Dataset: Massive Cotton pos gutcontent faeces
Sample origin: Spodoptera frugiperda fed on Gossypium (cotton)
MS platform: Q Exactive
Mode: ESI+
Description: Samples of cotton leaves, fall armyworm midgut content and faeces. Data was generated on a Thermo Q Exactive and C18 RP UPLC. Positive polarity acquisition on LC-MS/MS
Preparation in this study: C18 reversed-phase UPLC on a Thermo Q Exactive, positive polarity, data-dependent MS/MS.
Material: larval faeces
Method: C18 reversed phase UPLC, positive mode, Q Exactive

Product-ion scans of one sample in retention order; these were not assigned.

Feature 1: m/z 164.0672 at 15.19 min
strong (>30%): 82.0144 100.0248 118.0352
medium (5-30%): 113.9641 123.0404 141.0509 146.0635
weak (<5%): 140.9724

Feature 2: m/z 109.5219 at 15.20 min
strong (>30%): 77.9994 87.0046

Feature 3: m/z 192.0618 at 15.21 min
strong (>30%): 110.0090 128.0195
medium (5-30%): 72.0451 78.9853 96.9958 100.0246 118.9840 123.9647 146.0299 150.0220 151.0355 169.0348
weak (<5%): 71.0610 82.0143 86.9931 141.9592

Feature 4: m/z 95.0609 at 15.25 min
strong (>30%): 63.0233 72.0285
medium (5-30%): 71.0297 95.0607
weak (<5%): 54.0346 62.0245 67.0550 68.0501 81.0337 83.0381

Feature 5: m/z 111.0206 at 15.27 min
strong (>30%): 78.9996 88.0048
medium (5-30%): 69.9946 77.9993 97.0101
weak (<5%): 72.9271

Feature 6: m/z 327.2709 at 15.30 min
strong (>30%): 77.0060 95.0164 327.2711
medium (5-30%): 118.0323 262.8949 309.2605
weak (<5%): 83.0860 95.0859 117.0366 131.0527 145.0675 147.0841 171.1162 219.8114 300.8225

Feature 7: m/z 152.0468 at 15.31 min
strong (>30%): 88.0048 111.0206
medium (5-30%): 78.9996 97.0100 100.0144 115.9644 133.9748 138.9801
weak (<5%): 69.9942 91.0092

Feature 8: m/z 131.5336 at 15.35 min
strong (>30%): 78.9995 88.0048
medium (5-30%): 79.0186 97.0101 115.9645
weak (<5%): 93.9396 111.0202

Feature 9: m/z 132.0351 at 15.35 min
strong (>30%): 88.0048 89.0025
medium (5-30%): 78.9995 79.9972 97.0101 98.0077 100.0144 111.0207 112.0183 115.9645 117.9600
weak (<5%): 91.0090 116.9721 118.9673

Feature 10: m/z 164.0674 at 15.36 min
strong (>30%): 82.0144 100.0248
medium (5-30%): 113.9639 118.0351 123.0406 141.0508 146.0634
weak (<5%): 133.0838

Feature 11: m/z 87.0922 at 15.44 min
strong (>30%): 70.0658 87.0922
weak (<5%): 59.0611

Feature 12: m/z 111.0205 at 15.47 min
strong (>30%): 78.9995 88.0049
medium (5-30%): 70.0658 97.0103
weak (<5%): 74.9350 87.0046 101.9669

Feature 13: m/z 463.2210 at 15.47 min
strong (>30%): 421.2359
medium (5-30%): 153.0206 156.9911 159.0065 167.0364 177.0171 181.0523 183.0324 193.0522 199.0374 200.0338 201.0168 209.0839 229.0480 241.0486 242.0558 243.0647 254.0557 255.0640 256.0714 267.0637 269.0795 295.0948 309.1112 310.1184 323.1257 351.1543 401.0952

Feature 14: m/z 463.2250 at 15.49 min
strong (>30%): 352.1934 378.2094 419.2359
medium (5-30%): 54.9566 59.9452 75.8844 113.8410 219.0701 282.8909 348.1628 350.1775 360.1985 380.9367 447.4501 463.2255

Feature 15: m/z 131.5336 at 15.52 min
strong (>30%): 78.9996 88.0049
medium (5-30%): 97.0099 111.0205 115.9645
weak (<5%): 116.9722

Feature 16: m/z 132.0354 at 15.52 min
strong (>30%): 88.0048 89.0025
medium (5-30%): 78.9996 79.9972 91.0091 97.0098 98.0076 100.0144 111.0203 112.0181 115.9643 116.9720 117.9597
weak (<5%): 52.9974 87.9415

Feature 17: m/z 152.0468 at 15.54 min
strong (>30%): 88.0048 111.0206
medium (5-30%): 78.9995 97.0100 100.0144 115.9644 133.9748 138.9800
weak (<5%): 69.9942

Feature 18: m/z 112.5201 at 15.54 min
strong (>30%): 89.0025
medium (5-30%): 70.0657 79.9973 90.0013 98.0077
weak (<5%): 71.0609 80.9960 85.0765 95.0611 96.0814

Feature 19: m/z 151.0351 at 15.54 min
strong (>30%): 77.9994 87.0046 110.0205 113.9640 128.0195
medium (5-30%): 82.0145 100.0248 110.0090 110.0717 111.0794 131.9743 151.0352
weak (<5%): 68.0501 68.9827 95.0859 109.0650 118.0353 124.0867 146.0301

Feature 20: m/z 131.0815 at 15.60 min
strong (>30%): 88.0048
medium (5-30%): 78.9996 97.0100 111.0206 115.9643
weak (<5%): 116.9722

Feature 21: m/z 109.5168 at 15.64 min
strong (>30%): 77.9994 87.0046 88.0048
medium (5-30%): 78.9996
weak (<5%): 70.0657 72.9378 97.0101

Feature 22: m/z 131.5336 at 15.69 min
strong (>30%): 78.9995 88.0048
medium (5-30%): 97.0100 111.0206 115.9643 116.9727
weak (<5%): 57.9615 71.9706 113.9100

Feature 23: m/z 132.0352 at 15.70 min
strong (>30%): 88.0049 89.0025
medium (5-30%): 78.9996 79.9973 97.0101 98.0078 111.0207 112.0184 115.9644 117.9599
weak (<5%): 100.0146 116.9722

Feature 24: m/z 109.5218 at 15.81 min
strong (>30%): 77.9994 87.0046
weak (<5%): 69.0454 77.0017 86.0069

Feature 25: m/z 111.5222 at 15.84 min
strong (>30%): 88.0048 89.0025
medium (5-30%): 70.0658 78.9996 79.9973 91.0065 97.0101 98.0078
weak (<5%): 100.0146

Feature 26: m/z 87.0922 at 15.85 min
strong (>30%): 70.0658 87.0922
weak (<5%): 59.0611

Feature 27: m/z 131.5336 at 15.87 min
strong (>30%): 88.0048
medium (5-30%): 78.9996 97.0099 111.0207 115.9643
weak (<5%): 89.0975 100.0144 116.9719

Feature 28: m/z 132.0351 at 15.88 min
strong (>30%): 88.0048 89.0025
medium (5-30%): 78.9996 79.9972 97.0102 98.0076 100.0144 111.0206 112.0183 115.9644 116.9722 117.9598

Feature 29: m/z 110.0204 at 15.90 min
strong (>30%): 77.9994 87.0046
weak (<5%): 72.9378

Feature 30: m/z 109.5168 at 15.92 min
strong (>30%): 77.9994 87.0046 88.0048
medium (5-30%): 78.9996 97.0101
weak (<5%): 70.0657
